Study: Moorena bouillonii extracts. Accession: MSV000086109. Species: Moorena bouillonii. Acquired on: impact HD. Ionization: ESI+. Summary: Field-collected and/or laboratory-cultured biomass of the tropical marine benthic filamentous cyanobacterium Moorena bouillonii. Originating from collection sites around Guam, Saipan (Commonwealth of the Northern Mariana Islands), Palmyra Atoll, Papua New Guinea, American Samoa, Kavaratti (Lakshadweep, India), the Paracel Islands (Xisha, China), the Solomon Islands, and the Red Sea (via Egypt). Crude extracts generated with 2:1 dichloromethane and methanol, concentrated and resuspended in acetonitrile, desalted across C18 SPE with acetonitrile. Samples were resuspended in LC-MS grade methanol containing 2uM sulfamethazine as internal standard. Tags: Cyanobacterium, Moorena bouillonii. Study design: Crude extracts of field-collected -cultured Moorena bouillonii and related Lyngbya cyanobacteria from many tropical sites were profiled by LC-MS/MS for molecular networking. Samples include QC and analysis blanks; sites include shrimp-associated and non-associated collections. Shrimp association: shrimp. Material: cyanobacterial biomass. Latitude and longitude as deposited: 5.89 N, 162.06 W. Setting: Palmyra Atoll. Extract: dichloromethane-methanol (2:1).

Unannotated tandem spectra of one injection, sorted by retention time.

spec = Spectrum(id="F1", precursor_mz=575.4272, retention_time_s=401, MZ=[113.0334, 135.0894, 137.0334, 175.1305, 291.1808, 292.1862, 309.1249, 507.2709, 517.4107, 535.2735, 536.2693, 572.3427, 572.4456, 573.1434, 573.3659, 573.4317, 575.4281], ab=[5, 5, 7, 6, 50, 14, 5, 5, 5, 30, 9, 6, 6, 10, 5, 13, 100])

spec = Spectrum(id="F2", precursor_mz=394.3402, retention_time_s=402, MZ=[134.0716, 135.0748, 322.2424, 323.2494, 324.2531, 394.3400], ab=[15, 1, 4, 4, 1, 100])

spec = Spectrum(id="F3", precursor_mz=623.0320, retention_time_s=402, MZ=[289.9318, 331.9438, 351.9513, 393.9638, 413.9694, 415.9656, 455.9828, 457.9796, 475.9899, 477.9850, 540.0041, 541.0077, 558.0148, 623.0316], ab=[4, 8, 6, 15, 10, 10, 13, 5, 16, 29, 80, 9, 25, 100])

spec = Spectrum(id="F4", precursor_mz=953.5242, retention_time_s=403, MZ=[548.2379, 561.2514, 576.2755, 612.2560, 620.2610, 621.2649, 625.2205, 626.2281, 627.2239, 638.2295, 643.2326, 935.5209, 936.5182, 937.5081, 938.5299, 949.5712, 950.5758, 953.5245], ab=[9, 25, 19, 10, 71, 34, 38, 16, 14, 15, 10, 42, 30, 21, 9, 11, 10, 100])

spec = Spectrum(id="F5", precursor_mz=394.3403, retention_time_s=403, MZ=[134.0716, 135.0750, 322.2430, 323.2499, 324.2537, 394.3404], ab=[14, 1, 5, 4, 1, 100])

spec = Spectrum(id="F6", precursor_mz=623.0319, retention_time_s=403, MZ=[289.9323, 331.9438, 351.9520, 373.9563, 393.9637, 413.9714, 415.9665, 455.9824, 457.9794, 475.9897, 477.9853, 478.9834, 540.0038, 541.0063, 558.0156, 623.0317], ab=[5, 9, 7, 3, 16, 11, 11, 14, 5, 17, 30, 3, 78, 9, 24, 100])

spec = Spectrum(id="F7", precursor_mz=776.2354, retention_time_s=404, MZ=[223.0464, 225.0264, 281.0390, 284.9964, 297.0728, 299.0501, 300.0516, 341.0095, 355.0617, 356.0635, 357.0603, 359.0209, 360.0210, 371.0933, 372.0940, 429.0812, 445.1151, 773.5142], ab=[29, 10, 12, 21, 14, 48, 10, 12, 100, 29, 15, 33, 14, 35, 9, 18, 13, 11])

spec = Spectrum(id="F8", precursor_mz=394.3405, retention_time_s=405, MZ=[134.0716, 135.0749, 322.2430, 323.2496, 324.2534, 394.3402], ab=[15, 1, 5, 4, 1, 100])

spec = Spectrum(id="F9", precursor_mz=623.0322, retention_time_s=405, MZ=[289.9316, 290.9167, 331.9446, 351.9520, 353.9456, 393.9642, 395.9616, 413.9696, 415.9669, 455.9839, 457.9800, 475.9901, 477.9869, 540.0042, 541.0060, 558.0154, 559.0182, 623.0314], ab=[5, 4, 9, 7, 4, 20, 4, 10, 11, 16, 6, 19, 34, 83, 10, 28, 4, 100])

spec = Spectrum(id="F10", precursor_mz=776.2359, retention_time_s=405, MZ=[223.0471, 225.0275, 281.0389, 284.9967, 297.0710, 299.0506, 300.0505, 355.0612, 356.0633, 357.0582, 359.0208, 360.0210, 371.0938, 372.0938, 373.0876, 429.0839, 445.1145, 773.5197], ab=[32, 10, 10, 19, 10, 52, 13, 100, 34, 21, 44, 10, 31, 14, 9, 24, 12, 12])

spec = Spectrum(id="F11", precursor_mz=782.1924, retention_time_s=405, MZ=[223.0463, 224.0488, 284.9970, 286.9944, 299.0502, 300.0511, 301.0494, 355.0595, 356.0642, 357.0602, 358.0578, 359.0217, 361.0179, 362.0200, 371.0984, 373.0896, 431.0816, 782.1903], ab=[4, 5, 4, 4, 4, 5, 6, 8, 9, 13, 8, 3, 4, 4, 3, 5, 4, 100])

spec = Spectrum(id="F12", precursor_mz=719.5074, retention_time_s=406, MZ=[155.0819, 223.1867, 291.1809, 293.1965, 394.3367, 449.2846, 450.2879, 463.2666, 495.3282, 547.4724, 585.4503, 586.4558, 587.4653, 701.4970, 702.5051, 716.5344, 717.4934, 719.5062], ab=[5, 5, 13, 5, 7, 16, 8, 7, 6, 4, 13, 7, 22, 7, 7, 5, 100, 89])
